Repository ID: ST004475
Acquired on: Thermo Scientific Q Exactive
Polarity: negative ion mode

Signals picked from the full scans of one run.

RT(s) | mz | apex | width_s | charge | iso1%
186 | 209.030 | 3.4e4 | 6 | - | -
187 | 136.892 | 2.4e5 | 9 | - | -
187 | 83.050 | 3.8e4 | 11 | - | -
187 | 153.017 | 3.5e4 | 11 | - | -
187 | 136.017 | 6.8e4 | 183 | - | -
187 | 83.001 | 6.7e4 | 38 | - | -
187 | 76.970 | 6.0e4 | 38 | - | -
187 | 292.011 | 5.3e4 | 12 | - | -
187 | 95.980 | 4.5e4 | 33 | - | -
187 | 402.359 | 4.4e4 | 49 | - | -
187 | 229.992 | 4.1e4 | 10 | - | -
188 | 138.971 | 3.6e5 | 15 | - | -
188 | 177.040 | 5.8e4 | 29 | - | -
189 | 83.001 | 6.3e4 | 8 | - | -
189 | 148.991 | 3.3e4 | 3 | - | -
190 | 87.045 | 2.6e5 | 50 | - | -
190 | 155.108 | 4.3e4 | 121 | - | -
191 | 269.212 | 7.6e4 | 118 | - | -
191 | 339.200 | 6.5e4 | 46 | - | -
191 | 211.134 | 5.0e4 | 112 | - | -
191 | 123.045 | 4.1e4 | 44 | - | -
192 | 131.084 | 1.9e5 | 37 | - | -
192 | 82.030 | 1.5e5 | 71 | - | -
192 | 430.390 | 9.4e4 | 56 | - | -
192 | 297.243 | 8.2e4 | 107 | - | -
192 | 196.011 | 5.0e4 | 30 | - | -
192 | 297.153 | 2.5e5 | 50 | - | -
192 | 312.172 | 9.1e4 | 44 | - | -
192 | 121.073 | 3.4e4 | 5 | - | -
193 | 172.958 | 1.2e5 | 43 | - | -
193 | 299.202 | 8.0e4 | 50 | - | -
193 | 131.043 | 4.3e4 | 15 | - | -
194 | 281.248 | 1.0e5 | 108 | - | -
194 | 349.187 | 3.3e4 | 40 | - | -
195 | 156.001 | 1.5e5 | 70 | - | -
195 | 154.947 | 6.3e4 | 39 | - | -
195 | 119.947 | 5.6e4 | 11 | - | -
195 | 271.228 | 4.9e4 | 67 | - | -
196 | 226.075 | 1.2e5 | 25 | - | -
196 | 141.070 | 1.1e5 | 7 | - | -
196 | 132.094 | 9.7e4 | 34 | - | -
196 | 206.942 | 4.6e4 | 157 | - | -
196 | 105.046 | 4.2e4 | 30 | - | -
196 | 99.020 | 3.3e4 | 63 | - | -
197 | 143.108 | 2.8e5 | 98 | - | -
197 | 227.202 | 9.3e4 | 94 | - | -
197 | 242.078 | 5.1e4 | 21 | - | -
199 | 128.072 | 3.7e5 | 35 | - | -
199 | 379.197 | 3.4e4 | 52 | - | -
199 | 157.123 | 3.7e5 | 95 | - | -
199 | 194.906 | 1.2e5 | 31 | - | -
199 | 130.039 | 1.1e5 | 5 | - | -
199 | 213.094 | 4.9e4 | 34 | - | -
199 | 213.186 | 4.8e4 | 107 | - | -
199 | 115.921 | 4.7e4 | 31 | - | -
199 | 298.156 | 4.5e4 | 38 | - | -
199 | 137.072 | 4.1e4 | 49 | - | -
199 | 361.187 | 3.9e4 | 55 | - | -
199 | 196.054 | 3.4e4 | 26 | - | -
200 | 301.217 | 9.1e4 | 54 | - | -
200 | 131.139 | 3.9e4 | 23 | - | -
200 | 375.202 | 3.5e4 | 36 | - | -
201 | 253.066 | 5.2e4 | 29 | - | -
201 | 327.181 | 3.4e4 | 38 | - | -
201 | 294.094 | 3.3e4 | 25 | - | -
202 | 199.170 | 2.5e5 | 80 | - | -
202 | 284.267 | 1.7e5 | 108 | - | -
202 | 273.053 | 8.8e4 | 30 | - | -
202 | 136.991 | 8.5e4 | 72 | - | -
202 | 205.160 | 6.4e4 | 57 | - | -
202 | 241.217 | 5.5e4 | 68 | - | -
202 | 80.917 | 3.9e4 | 80 | - | -
202 | 326.188 | 7.4e4 | 46 | - | -
202 | 269.249 | 3.8e4 | 57 | - | -
202 | 157.006 | 3.3e4 | 70 | - | -
203 | 238.095 | 2.1e5 | 22 | - | -
203 | 239.087 | 1.0e5 | 24 | - | -
203 | 319.094 | 5.3e4 | 24 | - | -
203 | 271.119 | 3.8e4 | 40 | - | -
203 | 519.347 | 3.4e4 | 39 | - | -
204 | 207.081 | 8.8e4 | 23 | - | -
205 | 131.071 | 1.6e5 | 79 | - | -
205 | 130.102 | 5.5e4 | 6 | - | -
205 | 130.073 | 3.6e4 | 7 | - | -
206 | 384.088 | 7.0e4 | 23 | - | -
206 | 398.067 | 4.4e4 | 31 | - | -
206 | 115.077 | 2.5e5 | 99 | - | -
206 | 159.939 | 1.8e5 | 35 | - | -
206 | 161.936 | 7.7e4 | 30 | - | -
206 | 121.072 | 3.9e4 | 57 | - | -
207 | 230.047 | 9.3e4 | 27 | - | -
207 | 117.929 | 7.4e4 | 39 | - | -
207 | 362.106 | 5.4e4 | 18 | - | -
207 | 376.085 | 4.5e4 | 25 | - | -
207 | 78.919 | 4.2e4 | 56 | - | -
207 | 295.040 | 3.5e4 | 18 | - | -
208 | 158.939 | 2.6e5 | 72 | - | -
208 | 282.084 | 4.0e4 | 26 | - | -
209 | 158.127 | 3.9e4 | 67 | - | -
209 | 130.040 | 3.3e5 | 7 | - | -
209 | 181.135 | 7.3e4 | 124 | - | -
210 | 150.039 | 1.0e5 | 29 | - | -
210 | 255.197 | 3.4e4 | 75 | - | -
211 | 79.957 | 3.2e5 | 10 | - | -
211 | 142.925 | 6.8e4 | 31 | - | -
212 | 149.047 | 1.2e5 | 28 | - | -
212 | 163.988 | 3.7e4 | 51 | - | -
212 | 182.922 | 3.4e4 | 20 | - | -
213 | 171.139 | 2.2e5 | 102 | - | -
214 | 277.084 | 3.3e4 | 32 | - | -
214 | 130.040 | 2.9e5 | 12 | - | -
214 | 140.964 | 1.5e5 | 11 | - | -
214 | 129.092 | 1.4e5 | 87 | - | -
215 | 83.001 | 5.2e4 | 21 | - | -
215 | 143.991 | 3.8e4 | 31 | - | -
215 | 120.987 | 3.6e4 | 18 | - | -
217 | 164.058 | 1.0e5 | 18 | - | -
218 | 146.966 | 3.1e5 | 38 | - | -
218 | 165.034 | 2.8e5 | 35 | - | -
218 | 72.009 | 3.3e4 | 74 | - | -
220 | 130.135 | 3.1e5 | 7 | - | -
221 | 120.035 | 8.0e4 | 176 | - | -
222 | 106.041 | 9.5e4 | 111 | - | -
223 | 186.104 | 2.4e5 | 182 | - | -
224 | 141.071 | 1.5e5 | 4 | - | -
224 | 83.050 | 3.6e4 | 7 | - | -
224 | 181.009 | 3.4e4 | 41 | - | -
225 | 123.963 | 2.8e5 | 4 | - | -
225 | 124.052 | 3.5e5 | 4 | - | -
226 | 83.049 | 5.8e4 | 46 | - | -
227 | 123.963 | 1.7e5 | 7 | - | -
230 | 130.135 | 1.1e5 | 2 | - | -
230 | 543.015 | 5.7e4 | 14 | - | -
230 | 204.942 | 4.5e4 | 22 | - | -
230 | 401.946 | 4.3e4 | 11 | - | -
230 | 150.023 | 2.4e5 | 8 | - | -
230 | 243.010 | 7.8e4 | 182 | - | -
230 | 125.958 | 3.5e4 | 11 | - | -
230 | 179.989 | 3.4e4 | 18 | - | -
231 | 176.093 | 2.4e5 | 32 | - | -
231 | 106.981 | 1.7e5 | 12 | - | -
231 | 499.051 | 7.7e4 | 9 | - | -
231 | 646.048 | 4.8e4 | 8 | - | -
231 | 119.934 | 4.7e4 | 16 | - | -
231 | 341.979 | 4.3e4 | 15 | - | -
231 | 189.060 | 4.2e4 | 48 | - | -
231 | 187.003 | 3.7e4 | 26 | - | -
231 | 200.174 | 3.5e4 | 72 | - | -
231 | 161.914 | 3.4e4 | 21 | - | -
231 | 103.004 | 3.0e5 | 57 | - | -
231 | 121.031 | 2.7e5 | 181 | - | -
231 | 521.033 | 8.6e4 | 12 | - | -
231 | 208.025 | 5.2e4 | 41 | - | -
231 | 111.947 | 5.0e4 | 13 | - | -
232 | 81.953 | 9.9e4 | 14 | - | -
232 | 120.018 | 4.5e4 | 6 | - | -
232 | 125.004 | 2.0e5 | 15 | - | -
232 | 80.965 | 4.0e4 | 10 | - | -
234 | 164.035 | 2.6e5 | 45 | - | -
234 | 124.991 | 1.9e5 | 16 | - | -
234 | 122.025 | 8.3e4 | 83 | - | -
234 | 163.040 | 8.1e4 | 53 | - | -
234 | 187.072 | 7.1e4 | 11 | - | -
234 | 102.056 | 6.6e4 | 71 | - | -
234 | 185.155 | 6.2e4 | 95 | - | -
234 | 137.987 | 6.0e4 | 14 | - | -
234 | 419.957 | 5.1e4 | 11 | - | -
234 | 310.997 | 4.6e4 | 40 | - | -
234 | 119.050 | 6.6e4 | 34 | - | -
234 | 105.961 | 5.8e4 | 89 | - | -
234 | 83.049 | 4.8e4 | 6 | - | -
234 | 168.992 | 3.6e4 | 9 | - | -
235 | 138.020 | 2.9e5 | 180 | - | -
235 | 211.000 | 1.5e5 | 37 | - | -
235 | 120.018 | 4.3e4 | 5 | - | -
235 | 564.997 | 4.0e4 | 22 | - | -
235 | 167.010 | 3.7e5 | 37 | - | -
235 | 418.001 | 1.0e5 | 24 | - | -
236 | 130.040 | 9.5e4 | 12 | - | -
236 | 119.935 | 3.3e4 | 7 | - | -
237 | 183.005 | 3.1e5 | 43 | 1 | 7
237 | 180.030 | 1.0e5 | 44 | - | -
238 | 83.001 | 4.8e4 | 11 | - | -
239 | 120.018 | 3.5e4 | 8 | - | -
239 | 96.009 | 3.4e4 | 39 | - | -
240 | 83.050 | 3.3e4 | 14 | - | -
241 | 327.063 | 4.9e4 | 26 | - | -
242 | 148.906 | 9.3e4 | 45 | - | -
242 | 187.107 | 3.7e4 | 73 | - | -
243 | 141.071 | 2.1e5 | 5 | - | -
243 | 140.964 | 1.8e5 | 3 | - | -
243 | 116.032 | 6.5e4 | 8 | - | -
243 | 116.112 | 5.9e4 | 9 | - | -
243 | 124.052 | 3.7e5 | 7 | - | -
243 | 262.070 | 6.1e4 | 43 | - | -
248 | 168.013 | 5.7e4 | 34 | - | -
250 | 141.070 | 2.5e5 | 11 | - | -
250 | 140.964 | 1.4e5 | 4 | - | -
250 | 123.964 | 1.3e5 | 4 | - | -
250 | 148.906 | 1.1e5 | 7 | - | -
251 | 164.000 | 4.4e4 | 74 | - | -
253 | 148.906 | 1.1e5 | 3 | - | -
254 | 140.963 | 2.5e5 | 7 | - | -
254 | 116.032 | 1.3e5 | 5 | - | -
257 | 182.922 | 1.2e5 | 18 | - | -
257 | 226.012 | 4.4e4 | 23 | - | -
257 | 124.051 | 2.0e5 | 4 | - | -
258 | 148.906 | 1.5e5 | 5 | - | -
258 | 124.052 | 3.5e5 | 6 | - | -
258 | 141.071 | 2.5e5 | 11 | - | -
259 | 103.025 | 6.5e4 | 34 | - | -
260 | 222.016 | 2.0e5 | 39 | - | -
260 | 165.038 | 2.0e5 | 58 | - | -
260 | 210.016 | 6.8e4 | 20 | - | -
260 | 140.963 | 2.6e5 | 5 | - | -
260 | 164.042 | 8.8e4 | 52 | - | -
260 | 215.838 | 3.5e4 | 23 | - | -
261 | 148.906 | 1.8e5 | 8 | - | -
261 | 253.031 | 8.5e4 | 28 | - | -
261 | 426.198 | 4.9e4 | 15 | - | -
261 | 116.112 | 2.4e5 | 6 | - | -
261 | 166.014 | 2.2e5 | 42 | - | -
261 | 151.040 | 1.8e5 | 185 | - | -
261 | 98.949 | 4.3e4 | 54 | - | -
262 | 193.025 | 3.9e4 | 19 | - | -
262 | 155.083 | 3.4e4 | 22 | - | -
262 | 135.045 | 1.6e5 | 136 | - | -
262 | 459.327 | 1.1e5 | 13 | - | -
262 | 275.150 | 8.0e4 | 11 | - | -
262 | 120.020 | 3.7e4 | 8 | - | -
262 | 183.037 | 3.7e4 | 15 | - | -
262 | 185.093 | 3.5e4 | 9 | - | -
262 | 176.984 | 3.4e4 | 22 | - | -
263 | 289.129 | 8.7e4 | 23 | - | -
263 | 331.176 | 7.0e4 | 12 | - | -
263 | 146.025 | 6.3e4 | 136 | - | -
263 | 83.001 | 6.2e4 | 16 | - | -
263 | 119.934 | 5.8e4 | 8 | - | -
263 | 245.139 | 4.3e4 | 21 | - | -
263 | 196.025 | 4.2e4 | 21 | - | -
263 | 368.156 | 4.1e4 | 15 | - | -
263 | 212.031 | 3.8e4 | 12 | - | -
263 | 180.041 | 3.5e4 | 12 | - | -
264 | 116.031 | 3.2e5 | 5 | - | -
264 | 363.203 | 1.0e5 | 8 | - | -
264 | 120.980 | 8.9e4 | 20 | - | -
264 | 165.030 | 8.8e4 | 12 | - | -
264 | 243.124 | 8.8e4 | 174 | - | -
264 | 275.114 | 6.9e4 | 22 | - | -
264 | 137.061 | 6.6e4 | 9 | - | -
264 | 181.966 | 6.4e4 | 39 | - | -
264 | 110.025 | 6.1e4 | 48 | - | -
264 | 361.187 | 5.9e4 | 11 | - | -
264 | 375.202 | 5.9e4 | 11 | - | -
264 | 177.092 | 5.7e4 | 18 | - | -
264 | 315.145 | 5.6e4 | 13 | - | -
264 | 148.041 | 5.3e4 | 49 | - | -
264 | 83.050 | 4.6e4 | 10 | - | -
264 | 387.202 | 4.4e4 | 12 | - | -
264 | 127.015 | 3.5e4 | 46 | - | -
264 | 141.030 | 3.4e4 | 8 | - | -
264 | 114.056 | 3.0e5 | 18 | - | -
264 | 215.092 | 2.0e5 | 90 | - | -
264 | 305.161 | 1.1e5 | 11 | - | -
264 | 347.171 | 7.3e4 | 12 | - | -
264 | 299.150 | 6.4e4 | 11 | - | -
264 | 87.020 | 5.7e4 | 12 | - | -
264 | 201.049 | 4.5e4 | 11 | - | -
264 | 153.031 | 4.0e4 | 50 | - | -
264 | 319.176 | 4.0e4 | 10 | - | -
264 | 359.171 | 3.7e4 | 15 | - | -
264 | 259.155 | 3.6e4 | 9 | - | -
264 | 130.135 | 3.6e4 | 41 | - | -
265 | 259.119 | 2.8e5 | 42 | 1 | 14
265 | 198.075 | 2.7e5 | 30 | - | -
265 | 177.077 | 2.1e5 | 18 | - | -
265 | 190.036 | 1.9e5 | 11 | - | -
265 | 273.134 | 1.0e5 | 21 | - | -
265 | 81.953 | 8.3e4 | 12 | - | -
265 | 164.984 | 7.0e4 | 92 | - | -
265 | 83.049 | 6.9e4 | 9 | - | -
265 | 303.145 | 6.3e4 | 17 | - | -
265 | 122.061 | 5.8e4 | 17 | - | -
265 | 133.992 | 5.6e4 | 15 | - | -
265 | 180.033 | 5.5e4 | 13 | - | -
265 | 349.187 | 5.2e4 | 12 | - | -
265 | 307.140 | 5.2e4 | 13 | - | -
265 | 261.134 | 5.0e4 | 13 | - | -
265 | 271.119 | 4.9e4 | 13 | - | -
265 | 421.244 | 4.9e4 | 10 | - | -
265 | 433.244 | 4.3e4 | 8 | - | -
265 | 168.030 | 4.2e4 | 21 | - | -
265 | 419.229 | 4.1e4 | 13 | - | -
265 | 235.119 | 4.1e4 | 16 | - | -
265 | 121.072 | 4.0e4 | 42 | - | -
265 | 173.009 | 3.9e4 | 18 | - | -
265 | 333.192 | 3.7e4 | 10 | - | -
265 | 165.067 | 3.7e4 | 31 | - | -
265 | 352.213 | 3.4e4 | 13 | - | -
265 | 321.192 | 3.4e4 | 8 | - | -
265 | 113.061 | 3.1e5 | 10 | - | -
265 | 141.071 | 2.7e5 | 5 | - | -
265 | 97.066 | 2.0e5 | 14 | - | -
265 | 143.991 | 2.0e5 | 12 | - | -
265 | 102.020 | 1.2e5 | 14 | - | -
265 | 191.020 | 1.1e5 | 40 | - | -
265 | 150.921 | 7.6e4 | 9 | - | -
265 | 301.166 | 7.4e4 | 13 | - | -
265 | 95.050 | 6.8e4 | 12 | - | -
265 | 167.071 | 5.5e4 | 121 | - | -
265 | 195.077 | 5.0e4 | 22 | - | -
265 | 191.092 | 4.8e4 | 78 | - | -
265 | 321.155 | 4.7e4 | 12 | - | -
265 | 460.330 | 4.0e4 | 17 | - | -
265 | 118.030 | 4.0e4 | 106 | - | -
265 | 197.082 | 3.8e4 | 45 | - | -
265 | 153.982 | 3.7e4 | 18 | - | -
265 | 178.089 | 3.4e4 | 6 | - | -
265 | 118.005 | 3.3e4 | 131 | - | -
266 | 185.082 | 2.2e5 | 183 | - | -
266 | 121.972 | 2.2e5 | 21 | - | -
266 | 159.887 | 1.9e5 | 14 | - | -
266 | 127.040 | 1.6e5 | 180 | - | -
266 | 265.075 | 1.4e5 | 12 | - | -
266 | 161.082 | 1.3e5 | 33 | - | -
266 | 95.025 | 9.1e4 | 27 | - | -
266 | 111.045 | 8.3e4 | 16 | - | -
266 | 163.024 | 8.0e4 | 11 | - | -
266 | 137.991 | 7.0e4 | 24 | - | -
266 | 139.076 | 5.3e4 | 28 | - | -
266 | 161.884 | 4.8e4 | 14 | - | -
266 | 140.987 | 4.7e4 | 12 | - | -
266 | 109.030 | 3.9e4 | 16 | - | -
266 | 163.015 | 3.9e4 | 26 | - | -
266 | 84.022 | 3.7e4 | 17 | - | -
266 | 405.213 | 3.7e4 | 17 | - | -
266 | 359.208 | 3.3e4 | 7 | - | -
266 | 156.075 | 3.3e4 | 5 | - | -
267 | 125.007 | 3.3e5 | 12 | - | -
267 | 138.988 | 3.1e5 | 29 | - | -
267 | 277.129 | 1.9e5 | 25 | - | -
267 | 123.057 | 1.4e5 | 30 | - | -
267 | 231.087 | 1.4e5 | 27 | - | -
267 | 281.108 | 1.2e5 | 13 | - | -
267 | 317.161 | 1.1e5 | 12 | - | -
267 | 215.051 | 1.1e5 | 13 | - | -
267 | 217.108 | 1.1e5 | 17 | - | -
267 | 233.103 | 1.1e5 | 43 | - | -
267 | 333.156 | 9.1e4 | 11 | - | -
267 | 147.066 | 7.7e4 | 16 | - | -
267 | 219.087 | 6.9e4 | 17 | - | -
267 | 139.015 | 5.7e4 | 23 | - | -
267 | 391.198 | 5.5e4 | 11 | - | -
267 | 379.197 | 5.3e4 | 12 | - | -
267 | 357.192 | 5.2e4 | 12 | - | -
267 | 373.187 | 5.0e4 | 10 | - | -
267 | 236.096 | 4.9e4 | 11 | - | -
267 | 110.036 | 4.8e4 | 27 | - | -
267 | 153.092 | 4.6e4 | 22 | - | -
267 | 329.161 | 4.5e4 | 8 | - | -
267 | 191.108 | 4.2e4 | 17 | - | -
267 | 212.060 | 4.2e4 | 12 | - | -
267 | 345.192 | 4.1e4 | 11 | - | -
267 | 331.140 | 4.1e4 | 12 | - | -
267 | 230.103 | 3.9e4 | 12 | - | -
267 | 151.076 | 3.8e4 | 14 | - | -
267 | 437.239 | 3.7e4 | 11 | - | -
267 | 205.004 | 3.6e4 | 6 | - | -
267 | 80.965 | 3.4e4 | 9 | - | -
267 | 287.150 | 3.4e4 | 39 | - | -
267 | 170.082 | 3.3e4 | 95 | - | -
267 | 126.012 | 2.6e5 | 12 | - | -
267 | 135.971 | 2.3e5 | 36 | - | -
267 | 109.041 | 1.2e5 | 182 | - | -
267 | 203.092 | 1.2e5 | 20 | - | -
267 | 187.003 | 1.2e5 | 9 | - | -
267 | 245.103 | 1.1e5 | 22 | - | -
267 | 241.108 | 9.1e4 | 11 | - | -
267 | 184.098 | 8.4e4 | 13 | - | -
267 | 335.171 | 6.9e4 | 16 | - | -
267 | 161.885 | 6.9e4 | 13 | - | -
267 | 141.056 | 6.8e4 | 183 | - | -
267 | 198.954 | 6.7e4 | 18 | - | -
267 | 85.004 | 5.7e4 | 25 | - | -
267 | 281.098 | 5.5e4 | 11 | - | -
267 | 139.051 | 4.3e4 | 21 | - | -
267 | 152.919 | 3.5e4 | 6 | - | -
267 | 345.155 | 3.5e4 | 14 | - | -
267 | 163.882 | 3.5e4 | 10 | - | -
268 | 116.032 | 3.3e5 | 8 | - | -
268 | 124.984 | 2.4e5 | 18 | - | -
268 | 291.145 | 1.0e5 | 17 | - | -
268 | 82.041 | 8.0e4 | 184 | - | -
268 | 83.001 | 6.5e4 | 25 | - | -
268 | 119.947 | 4.1e4 | 25 | - | -
268 | 120.976 | 3.9e4 | 15 | - | -
268 | 303.181 | 3.9e4 | 8 | - | -
268 | 195.103 | 3.8e4 | 11 | - | -
268 | 224.166 | 3.6e4 | 11 | - | -
268 | 519.347 | 3.4e4 | 8 | - | -
